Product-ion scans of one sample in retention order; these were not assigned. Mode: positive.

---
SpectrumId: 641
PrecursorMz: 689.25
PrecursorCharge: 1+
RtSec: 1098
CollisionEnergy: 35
moz: [493.34, 515.35, 553.01, 569.24, 575.25, 591.22, 594.71, 629.08, 644.75, 651.12, 652.29, 653.19, 666.38, 669.52, 670.28, 671.14, 672.41, 679.12]
RelativeIntensity: [2, 6, 5, 3, 100, 3, 3, 38, 3, 4, 3, 6, 2, 4, 3, 28, 3, 3]

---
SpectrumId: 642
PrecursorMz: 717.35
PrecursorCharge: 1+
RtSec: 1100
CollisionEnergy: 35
moz: [231.97, 347.31, 580.96, 581.66, 602.65, 603.29, 622.83, 623.75, 636.94, 638.95, 640.48, 646.04, 652.44, 654.82, 656.47, 657.25, 661.26, 662.72, 670.64, 671.53, 672.65, 674.88, 678.48, 679.29, 680.66, 681.39, 687.32, 689.63, 690.73, 692.83, 695.04, 697.21, 698.74, 699.47, 700.43, 707.76]
RelativeIntensity: [8, 3, 6, 4, 14, 25, 10, 11, 3, 5, 4, 3, 4, 3, 4, 10, 3, 3, 3, 3, 4, 5, 3, 3, 3, 23, 4, 3, 5, 3, 4, 11, 45, 100, 92, 3]

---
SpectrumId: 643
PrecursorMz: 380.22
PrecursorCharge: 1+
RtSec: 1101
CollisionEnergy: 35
moz: [178.92, 247.17, 250.22, 252.20, 264.19, 265.84, 267.18, 282.02, 283.94, 285.98, 287.05, 294.83, 306.77, 307.88, 309.14, 319.99, 321.17, 322.07, 334.08, 335.02, 336.04, 337.12, 338.13, 338.90, 339.89, 342.29, 344.01, 345.15, 352.21, 359.73, 361.34, 362.03, 362.94, 371.18, 371.81, 379.98]
RelativeIntensity: [6, 8, 5, 4, 4, 4, 9, 7, 3, 27, 9, 5, 5, 9, 11, 4, 4, 6, 4, 12, 6, 12, 9, 7, 3, 4, 3, 9, 8, 10, 27, 100, 60, 4, 6, 7]

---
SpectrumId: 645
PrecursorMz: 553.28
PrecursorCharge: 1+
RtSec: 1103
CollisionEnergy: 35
moz: [421.58, 422.26, 438.43, 458.88, 493.23, 509.19, 511.31, 517.70, 518.38, 534.65, 535.46, 536.24, 543.92, 544.68]
RelativeIntensity: [4, 25, 12, 4, 100, 3, 4, 5, 10, 19, 22, 22, 2, 2]

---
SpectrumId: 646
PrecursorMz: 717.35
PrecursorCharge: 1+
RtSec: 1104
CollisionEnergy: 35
moz: [232.04, 347.22, 580.81, 581.47, 602.86, 603.67, 620.66, 621.46, 622.82, 623.85, 632.16, 653.48, 654.79, 656.68, 657.37, 659.41, 661.31, 668.07, 671.71, 672.95, 679.01, 680.71, 681.36, 682.39, 685.77, 694.52, 695.54, 697.00, 698.16, 699.28, 700.54, 707.58, 717.73]
RelativeIntensity: [5, 2, 5, 6, 23, 9, 3, 3, 7, 5, 3, 4, 2, 4, 9, 3, 2, 3, 3, 2, 4, 5, 19, 4, 3, 3, 3, 5, 7, 100, 75, 4, 2]

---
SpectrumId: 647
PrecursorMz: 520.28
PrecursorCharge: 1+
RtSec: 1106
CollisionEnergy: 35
moz: [305.19, 405.87, 425.87, 426.85, 460.24, 475.30, 476.75, 477.37, 478.37, 483.71, 484.58, 501.17, 501.92, 502.97]
RelativeIntensity: [3, 5, 5, 5, 3, 4, 18, 100, 19, 3, 3, 10, 28, 15]

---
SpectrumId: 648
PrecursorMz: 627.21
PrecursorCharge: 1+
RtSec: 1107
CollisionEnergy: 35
moz: [421.22, 422.20, 439.28, 490.98, 498.20, 512.66, 530.75, 531.44, 532.68, 533.87, 541.04, 550.54, 555.04, 566.26, 567.35, 581.15, 582.20, 583.11, 588.60, 589.57, 590.43, 591.28, 594.74, 596.12, 602.47, 604.03, 605.49, 606.39, 607.42, 608.31, 609.04, 609.84, 611.35, 616.49, 617.29, 618.02]
RelativeIntensity: [36, 5, 7, 7, 4, 12, 6, 4, 18, 7, 4, 4, 4, 79, 26, 5, 8, 11, 4, 6, 48, 100, 5, 5, 5, 8, 5, 40, 16, 48, 55, 25, 3, 7, 8, 6]

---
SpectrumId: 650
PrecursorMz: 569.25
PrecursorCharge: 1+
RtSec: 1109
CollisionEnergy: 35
moz: [327.97, 454.82, 474.89, 475.96, 508.06, 509.16, 532.87, 549.97, 550.78, 551.59, 560.45]
RelativeIntensity: [3, 8, 3, 3, 9, 100, 3, 3, 19, 18, 3]

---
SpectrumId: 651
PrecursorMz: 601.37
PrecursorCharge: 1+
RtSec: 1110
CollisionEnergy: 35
moz: [299.21, 353.08, 356.13, 370.29, 374.25, 398.33, 427.19, 431.31, 437.30, 455.36, 464.76, 473.11, 486.88, 506.87, 507.89, 524.71, 530.38, 541.26, 542.38, 547.87, 554.89, 557.69, 562.86, 564.77, 565.80, 566.50, 568.77, 569.79, 579.62, 581.06, 582.89, 583.76, 586.81, 591.84, 592.56, 601.41]
RelativeIntensity: [17, 12, 9, 14, 8, 20, 17, 58, 11, 15, 15, 9, 33, 25, 21, 8, 7, 31, 8, 11, 8, 13, 15, 14, 13, 14, 8, 10, 24, 28, 100, 100, 8, 8, 17, 11]

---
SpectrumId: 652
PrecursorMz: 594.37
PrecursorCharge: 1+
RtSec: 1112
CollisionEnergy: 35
moz: [310.23, 420.30, 437.82, 438.42, 479.94, 480.86, 497.60, 499.69, 500.83, 533.53, 534.34, 536.76, 539.96, 548.97, 550.21, 555.99, 557.91, 558.77, 561.99, 562.88, 571.94, 573.02, 575.29, 576.32, 577.44, 579.57, 583.85, 584.91, 586.07, 594.55]
RelativeIntensity: [9, 6, 3, 23, 6, 3, 2, 4, 5, 6, 34, 3, 2, 2, 5, 3, 4, 3, 3, 3, 7, 2, 6, 100, 6, 2, 2, 4, 2, 2]

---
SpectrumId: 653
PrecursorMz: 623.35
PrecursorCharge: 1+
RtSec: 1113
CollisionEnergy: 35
moz: [392.24, 495.26, 508.98, 510.32, 520.51, 528.89, 529.76, 534.37, 535.10, 558.33, 559.35, 560.64, 563.27, 580.15, 582.21, 587.32, 588.55, 591.16, 600.98, 603.19, 604.15, 604.82, 605.62, 606.76, 613.75, 614.59]
RelativeIntensity: [2, 100, 5, 2, 3, 5, 3, 2, 2, 7, 3, 3, 7, 2, 2, 4, 5, 2, 2, 4, 5, 17, 17, 2, 2, 2]

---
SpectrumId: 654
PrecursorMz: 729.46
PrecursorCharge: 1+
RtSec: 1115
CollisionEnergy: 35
moz: [413.55, 431.47, 526.67, 530.46, 583.37, 591.07, 592.74, 593.66, 601.47, 614.80, 615.73, 632.57, 633.44, 634.76, 635.95, 657.14, 669.23, 672.15, 674.45, 675.45, 684.26, 685.06, 685.88, 686.90, 691.41, 692.50, 693.30, 699.43, 702.15, 707.29, 708.90, 710.15, 711.04, 711.77, 712.56, 717.17]
RelativeIntensity: [6, 6, 20, 6, 10, 6, 11, 8, 40, 44, 25, 7, 8, 23, 20, 9, 16, 6, 7, 9, 8, 6, 7, 7, 6, 10, 34, 10, 9, 6, 6, 11, 100, 66, 13, 9]

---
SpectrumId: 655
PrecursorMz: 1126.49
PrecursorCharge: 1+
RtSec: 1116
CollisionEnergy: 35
moz: [558.46, 733.50, 743.31, 750.23, 816.96, 819.36, 832.42, 852.17, 916.44, 960.03, 990.64, 994.16, 1011.56, 1044.46, 1045.53, 1062.48, 1063.20, 1070.80, 1085.85, 1089.74, 1090.75, 1091.50, 1092.32, 1096.71, 1098.89, 1100.73, 1102.80, 1107.29, 1108.03, 1108.91, 1109.67]
RelativeIntensity: [2, 4, 2, 2, 5, 2, 2, 2, 2, 2, 3, 4, 9, 6, 17, 100, 4, 5, 2, 5, 10, 4, 3, 7, 5, 4, 10, 9, 23, 23, 24]

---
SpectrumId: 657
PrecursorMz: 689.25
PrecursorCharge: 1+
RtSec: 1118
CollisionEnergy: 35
moz: [515.49, 553.41, 569.06, 575.34, 591.30, 594.64, 595.77, 629.18, 643.51, 644.81, 651.31, 652.89, 654.20, 667.13, 669.93, 671.10, 679.77]
RelativeIntensity: [3, 6, 3, 100, 3, 3, 4, 30, 2, 2, 3, 5, 2, 4, 3, 35, 3]

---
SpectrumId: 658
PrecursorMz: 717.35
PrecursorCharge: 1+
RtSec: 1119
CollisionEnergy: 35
moz: [232.22, 571.06, 580.94, 585.20, 602.61, 603.41, 620.73, 621.39, 622.93, 623.97, 640.70, 641.63, 645.56, 652.55, 656.61, 657.31, 658.66, 659.71, 662.51, 671.69, 673.06, 675.16, 679.27, 681.00, 681.63, 683.59, 689.33, 690.35, 697.27, 698.79, 699.52, 700.46, 705.21, 706.56, 707.67, 717.73]
RelativeIntensity: [4, 2, 7, 2, 10, 26, 2, 3, 10, 3, 2, 3, 2, 3, 3, 12, 2, 4, 4, 3, 4, 6, 5, 17, 8, 2, 2, 3, 12, 47, 100, 87, 3, 3, 4, 2]

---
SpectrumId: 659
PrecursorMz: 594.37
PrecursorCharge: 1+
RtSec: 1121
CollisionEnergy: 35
moz: [310.34, 420.27, 437.70, 438.33, 479.85, 480.87, 499.79, 500.83, 517.51, 534.30, 535.29, 540.49, 547.86, 552.08, 557.84, 558.68, 562.98, 563.99, 571.78, 572.89, 575.43, 576.41, 577.59, 584.78, 585.63, 594.74]
RelativeIntensity: [7, 5, 3, 28, 8, 3, 7, 6, 2, 39, 3, 2, 3, 2, 5, 2, 5, 2, 7, 5, 11, 100, 3, 6, 5, 3]

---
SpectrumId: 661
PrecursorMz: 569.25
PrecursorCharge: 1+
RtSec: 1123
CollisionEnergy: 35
moz: [454.84, 474.92, 509.18, 525.26, 533.00, 550.01, 550.67, 551.48, 559.65, 560.67]
RelativeIntensity: [4, 2, 100, 2, 2, 2, 12, 23, 2, 2]

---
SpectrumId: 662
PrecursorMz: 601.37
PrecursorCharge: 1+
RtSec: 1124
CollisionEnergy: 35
moz: [299.11, 317.40, 353.28, 370.19, 374.24, 398.10, 410.17, 427.17, 431.27, 437.28, 455.44, 464.85, 486.99, 488.01, 504.59, 506.92, 507.82, 537.62, 541.28, 558.01, 559.30, 561.06, 564.75, 565.62, 566.35, 568.83, 569.67, 579.58, 580.75, 581.40, 582.89, 583.77, 584.59, 592.04, 592.85, 601.72]
RelativeIntensity: [15, 6, 14, 27, 9, 20, 9, 13, 40, 16, 9, 10, 14, 11, 8, 20, 13, 8, 35, 7, 11, 9, 20, 18, 19, 7, 13, 19, 11, 22, 100, 69, 11, 17, 9, 6]

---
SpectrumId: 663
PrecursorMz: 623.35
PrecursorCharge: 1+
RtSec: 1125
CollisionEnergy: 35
moz: [495.28, 509.01, 526.46, 528.81, 529.79, 558.25, 559.44, 562.46, 563.29, 568.97, 586.95, 588.40, 591.35, 595.30, 604.58, 605.47, 607.21, 613.94]
RelativeIntensity: [100, 4, 2, 5, 3, 5, 5, 2, 7, 2, 6, 3, 2, 3, 13, 20, 2, 3]

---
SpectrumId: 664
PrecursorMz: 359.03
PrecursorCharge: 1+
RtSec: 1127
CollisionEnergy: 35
moz: [244.12, 264.79, 268.06, 268.99, 270.00, 271.09, 278.89, 314.96, 322.95, 327.05, 331.17, 338.78, 340.93, 341.98, 342.96, 350.54, 358.86]
RelativeIntensity: [2, 5, 10, 5, 5, 3, 3, 4, 4, 5, 2, 8, 100, 9, 2, 4, 7]

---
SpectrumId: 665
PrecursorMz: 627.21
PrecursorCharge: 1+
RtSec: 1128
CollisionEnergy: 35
moz: [421.11, 422.16, 439.15, 490.84, 512.77, 530.59, 531.36, 532.82, 533.97, 539.60, 550.82, 556.00, 563.65, 566.30, 567.34, 573.03, 577.41, 580.94, 582.38, 583.26, 584.14, 585.24, 589.18, 590.37, 591.34, 594.41, 598.00, 604.34, 605.32, 606.36, 607.56, 608.51, 609.45, 617.01, 618.16, 626.81]
RelativeIntensity: [23, 3, 5, 4, 23, 3, 3, 17, 10, 4, 3, 3, 3, 68, 19, 7, 3, 8, 4, 4, 5, 4, 5, 43, 100, 6, 3, 8, 3, 27, 14, 60, 33, 11, 10, 5]

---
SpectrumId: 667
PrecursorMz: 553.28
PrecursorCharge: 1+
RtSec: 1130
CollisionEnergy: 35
moz: [397.22, 421.56, 422.18, 438.32, 439.04, 458.83, 459.78, 482.26, 493.27, 509.11, 511.30, 516.87, 518.29, 523.16, 534.17, 534.82, 535.65, 536.46, 543.33, 544.18, 544.86]
RelativeIntensity: [2, 3, 23, 12, 2, 6, 2, 3, 100, 4, 6, 3, 16, 4, 2, 19, 23, 25, 3, 2, 2]

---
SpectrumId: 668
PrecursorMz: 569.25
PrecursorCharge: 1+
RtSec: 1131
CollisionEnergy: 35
moz: [328.06, 454.96, 474.76, 475.81, 508.59, 509.30, 511.92, 524.13, 532.90, 550.44, 551.35, 559.98]
RelativeIntensity: [2, 6, 3, 2, 25, 100, 2, 2, 3, 15, 34, 5]

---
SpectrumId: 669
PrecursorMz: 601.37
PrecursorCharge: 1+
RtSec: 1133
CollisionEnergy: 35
moz: [204.05, 299.11, 317.23, 353.24, 356.13, 370.22, 374.20, 398.16, 410.29, 427.21, 431.33, 437.15, 455.28, 464.81, 487.01, 506.83, 507.81, 512.59, 538.36, 541.30, 547.54, 555.03, 556.13, 565.09, 566.33, 569.59, 570.62, 579.22, 581.15, 582.42, 583.06, 583.92, 586.55, 590.69, 591.81, 592.66]
RelativeIntensity: [6, 16, 11, 11, 10, 21, 6, 12, 7, 9, 47, 16, 7, 9, 17, 19, 9, 9, 6, 24, 8, 7, 10, 21, 21, 7, 7, 8, 21, 14, 100, 57, 7, 6, 14, 17]

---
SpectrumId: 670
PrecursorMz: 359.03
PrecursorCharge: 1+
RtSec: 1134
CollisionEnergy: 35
moz: [243.51, 244.13, 265.00, 267.41, 268.18, 269.13, 270.08, 271.09, 279.02, 315.27, 317.93, 322.04, 322.97, 326.88, 331.26, 338.85, 340.91, 341.95, 343.00, 349.09, 349.92, 358.96]
RelativeIntensity: [2, 2, 5, 2, 6, 5, 7, 3, 3, 2, 3, 3, 7, 4, 2, 2, 100, 12, 2, 3, 3, 7]

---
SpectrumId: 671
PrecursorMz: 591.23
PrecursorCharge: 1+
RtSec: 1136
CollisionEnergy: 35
moz: [454.29, 476.63, 496.21, 496.96, 520.16, 530.49, 531.22, 546.28, 547.23, 549.22, 553.22, 554.23, 555.27, 568.86, 570.89, 572.65, 573.48, 574.66, 581.57, 582.30, 591.05]
RelativeIntensity: [3, 13, 3, 10, 3, 10, 100, 12, 7, 4, 4, 2, 6, 2, 3, 23, 24, 2, 3, 4, 3]

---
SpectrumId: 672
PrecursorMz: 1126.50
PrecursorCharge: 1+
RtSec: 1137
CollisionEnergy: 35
moz: [513.24, 686.41, 732.68, 750.55, 788.46, 865.79, 869.56, 898.27, 899.17, 915.87, 940.06, 980.35, 1011.96, 1018.73, 1044.10, 1045.31, 1046.10, 1062.49, 1071.66, 1072.53, 1076.96, 1079.24, 1080.51, 1081.71, 1082.62, 1091.41, 1092.11, 1095.31, 1097.46, 1098.97, 1100.35, 1101.03, 1103.28, 1107.86, 1108.88, 1109.78]
RelativeIntensity: [2, 3, 3, 3, 2, 3, 2, 4, 2, 3, 2, 4, 4, 2, 2, 14, 2, 100, 3, 2, 3, 4, 5, 4, 2, 3, 5, 6, 3, 4, 5, 3, 6, 20, 28, 14]

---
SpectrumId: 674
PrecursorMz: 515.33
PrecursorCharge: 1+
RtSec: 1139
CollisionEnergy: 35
moz: [158.05, 175.16, 208.04, 214.07, 224.25, 225.02, 242.05, 256.22, 257.12, 271.17, 274.17, 323.27, 324.18, 325.24, 341.14, 367.26, 368.32, 382.16, 384.26, 385.21, 402.31, 420.44, 463.36, 469.42, 470.47, 473.43, 480.30, 481.33, 496.54, 497.32, 498.35]
RelativeIntensity: [8, 42, 4, 5, 2, 13, 42, 5, 58, 9, 19, 4, 4, 4, 18, 10, 10, 5, 3, 10, 5, 5, 6, 2, 3, 6, 43, 58, 7, 31, 100]

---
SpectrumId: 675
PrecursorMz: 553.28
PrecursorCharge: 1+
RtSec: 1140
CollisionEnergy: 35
moz: [397.33, 422.15, 425.10, 438.30, 439.14, 458.82, 459.84, 482.25, 493.24, 509.19, 511.20, 517.16, 518.27, 533.18, 534.55, 535.38, 536.29, 543.74]
RelativeIntensity: [2, 27, 3, 13, 2, 6, 3, 3, 100, 3, 5, 3, 16, 2, 14, 24, 28, 4]

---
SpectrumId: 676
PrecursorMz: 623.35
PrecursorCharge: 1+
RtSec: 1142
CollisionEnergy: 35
moz: [495.29, 508.82, 520.41, 528.91, 529.71, 558.41, 559.45, 563.20, 579.06, 586.56, 587.35, 588.33, 601.01, 604.54, 605.25, 606.03, 613.72, 614.61]
RelativeIntensity: [100, 6, 2, 6, 2, 5, 5, 8, 2, 3, 2, 3, 2, 12, 18, 7, 4, 4]

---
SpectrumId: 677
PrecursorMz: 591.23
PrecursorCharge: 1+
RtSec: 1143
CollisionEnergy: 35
moz: [454.28, 454.96, 476.28, 477.04, 496.25, 496.91, 497.81, 530.60, 531.29, 533.45, 545.29, 546.25, 547.19, 548.19, 549.36, 553.14, 554.75, 555.80, 568.77, 570.85, 571.68, 572.31, 573.13, 574.03, 581.86, 582.89]
RelativeIntensity: [4, 3, 7, 6, 3, 11, 2, 22, 100, 2, 2, 10, 7, 2, 4, 6, 8, 5, 3, 3, 2, 6, 35, 6, 6, 2]

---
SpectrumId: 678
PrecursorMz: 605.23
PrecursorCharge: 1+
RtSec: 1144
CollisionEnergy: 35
moz: [422.94, 468.94, 490.97, 504.96, 508.08, 509.16, 510.87, 511.74, 524.30, 541.27, 544.20, 545.26, 550.20, 551.25, 556.87, 559.07, 560.24, 561.21, 562.91, 566.57, 567.57, 568.27, 569.36, 572.44, 573.43, 574.26, 582.70, 583.40, 584.24, 585.15, 586.48, 587.48, 588.44, 594.99, 595.79, 596.51]
RelativeIntensity: [4, 8, 17, 4, 37, 12, 12, 4, 5, 5, 81, 22, 18, 10, 3, 11, 8, 5, 4, 4, 8, 36, 69, 9, 5, 6, 21, 12, 13, 9, 100, 65, 7, 14, 3, 6]

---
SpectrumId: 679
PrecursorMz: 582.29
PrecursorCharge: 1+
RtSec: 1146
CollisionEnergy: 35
moz: [297.16, 308.11, 383.20, 412.25, 436.33, 446.18, 452.23, 454.13, 454.84, 467.79, 468.75, 487.90, 488.98, 497.11, 507.67, 521.26, 522.29, 524.97, 538.18, 539.26, 540.42, 543.89, 546.16, 551.00, 552.12, 553.20, 554.06, 556.03, 561.19, 562.13, 563.62, 564.47, 565.47, 566.93, 572.89, 573.69]
RelativeIntensity: [3, 6, 6, 3, 6, 6, 4, 100, 3, 16, 3, 14, 14, 4, 3, 83, 50, 7, 4, 9, 10, 4, 23, 6, 5, 4, 3, 3, 11, 10, 62, 77, 7, 3, 18, 4]

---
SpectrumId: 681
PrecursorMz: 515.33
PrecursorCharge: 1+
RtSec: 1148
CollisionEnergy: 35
moz: [157.15, 158.12, 175.09, 207.99, 214.18, 224.40, 225.07, 239.18, 242.06, 257.14, 271.17, 274.14, 306.14, 323.14, 324.20, 325.20, 341.29, 367.18, 368.24, 382.26, 385.28, 402.30, 420.27, 421.01, 444.25, 455.07, 463.22, 469.59, 470.60, 473.45, 479.45, 480.34, 481.36, 496.37, 497.30, 498.38]
RelativeIntensity: [3, 9, 48, 4, 6, 3, 14, 2, 39, 67, 10, 19, 3, 3, 5, 4, 19, 12, 11, 6, 11, 7, 5, 2, 2, 3, 7, 2, 3, 4, 5, 42, 60, 5, 36, 100]

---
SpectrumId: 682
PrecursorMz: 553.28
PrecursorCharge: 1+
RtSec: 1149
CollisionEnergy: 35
moz: [422.19, 425.12, 438.26, 439.01, 458.93, 493.20, 508.64, 509.38, 511.38, 517.02, 518.34, 523.64, 531.24, 534.07, 535.09, 536.27, 543.81, 544.75]
RelativeIntensity: [26, 2, 10, 3, 4, 100, 3, 4, 5, 4, 19, 2, 2, 3, 30, 37, 4, 4]

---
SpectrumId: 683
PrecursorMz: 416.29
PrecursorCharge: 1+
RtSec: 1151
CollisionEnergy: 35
moz: [129.04, 130.13, 147.07, 200.97, 225.10, 228.25, 246.24, 270.14, 281.22, 303.24, 321.86, 322.96, 327.23, 328.07, 329.12, 339.79, 344.76, 361.76, 372.14, 373.03, 374.66, 375.39, 379.76, 380.54, 381.64, 384.77, 386.21, 388.08, 396.10, 397.51, 398.12, 399.05, 400.20, 406.57, 407.39, 416.30]
RelativeIntensity: [20, 13, 48, 5, 22, 11, 26, 8, 7, 32, 24, 14, 26, 37, 13, 8, 7, 6, 13, 5, 8, 5, 16, 10, 6, 5, 11, 13, 5, 27, 100, 36, 8, 8, 11, 9]

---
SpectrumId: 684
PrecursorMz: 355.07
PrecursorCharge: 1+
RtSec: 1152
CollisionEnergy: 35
moz: [260.98, 267.01, 283.15, 284.82, 310.99, 336.89, 338.07, 338.96]
RelativeIntensity: [4, 100, 3, 15, 2, 26, 5, 5]

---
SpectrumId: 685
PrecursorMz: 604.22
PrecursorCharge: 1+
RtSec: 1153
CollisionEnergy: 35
moz: [399.04, 422.44, 490.95, 508.17, 509.15, 510.27, 511.03, 511.69, 541.50, 544.24, 545.28, 548.16, 549.05, 550.15, 551.17, 558.51, 560.30, 561.30, 563.37, 567.24, 568.30, 569.31, 572.76, 574.09, 575.09, 577.22, 582.68, 583.47, 584.36, 585.49, 586.33, 587.08, 587.82, 590.08, 595.49, 596.57]
RelativeIntensity: [9, 6, 27, 45, 22, 11, 18, 11, 9, 99, 41, 6, 7, 25, 9, 6, 10, 6, 11, 7, 72, 100, 17, 7, 9, 8, 18, 22, 17, 9, 78, 98, 43, 10, 26, 14]

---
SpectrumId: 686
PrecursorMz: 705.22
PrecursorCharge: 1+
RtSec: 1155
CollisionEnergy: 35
moz: [531.30, 561.30, 568.88, 573.63, 574.46, 590.26, 591.23, 610.58, 611.56, 627.38, 633.07, 641.96, 644.66, 645.28, 647.48, 650.98, 659.75, 660.88, 662.11, 663.25, 666.67, 668.55, 669.30, 676.00, 676.96, 677.93, 682.33, 683.26, 685.00, 685.83, 686.61, 687.50, 689.03, 694.61, 695.56, 696.35]
RelativeIntensity: [8, 33, 6, 4, 4, 17, 100, 9, 14, 4, 4, 5, 23, 88, 6, 4, 6, 9, 5, 4, 5, 10, 11, 5, 4, 5, 9, 4, 9, 4, 35, 76, 4, 5, 11, 9]

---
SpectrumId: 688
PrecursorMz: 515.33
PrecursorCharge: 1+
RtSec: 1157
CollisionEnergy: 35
moz: [157.06, 158.07, 169.19, 175.05, 208.14, 214.09, 224.26, 225.08, 242.08, 256.33, 257.12, 271.19, 274.27, 323.32, 324.22, 325.22, 341.11, 367.21, 368.22, 382.25, 384.42, 385.24, 402.31, 420.51, 444.31, 455.33, 463.29, 469.35, 470.46, 473.31, 479.25, 480.36, 481.36, 496.73, 497.54, 498.37]
RelativeIntensity: [3, 8, 2, 51, 4, 7, 2, 14, 42, 5, 64, 10, 21, 5, 5, 4, 20, 11, 11, 7, 3, 12, 6, 7, 2, 3, 7, 3, 4, 6, 4, 48, 67, 13, 38, 100]

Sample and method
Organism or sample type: Homo sapiens
Mass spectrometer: Thermo LTQ XL
Preparation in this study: Sweat pooled, frozen, lyophilized; SDS-PAGE in 2 gels (175 ug peptides or 2 ug protein), slices excised, in-gel digested, reversed-phase nanoLC-MS/MS (Easy-Spray PepMap) on LTQ XL.
Treatment: exercise on treadmill
Material: sweat
Method: gel loaded with 175ug_Peptide
Fraction: gel slice 9
Data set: The in-gel proteomic characterization of exercise-induced sweat - (part III)
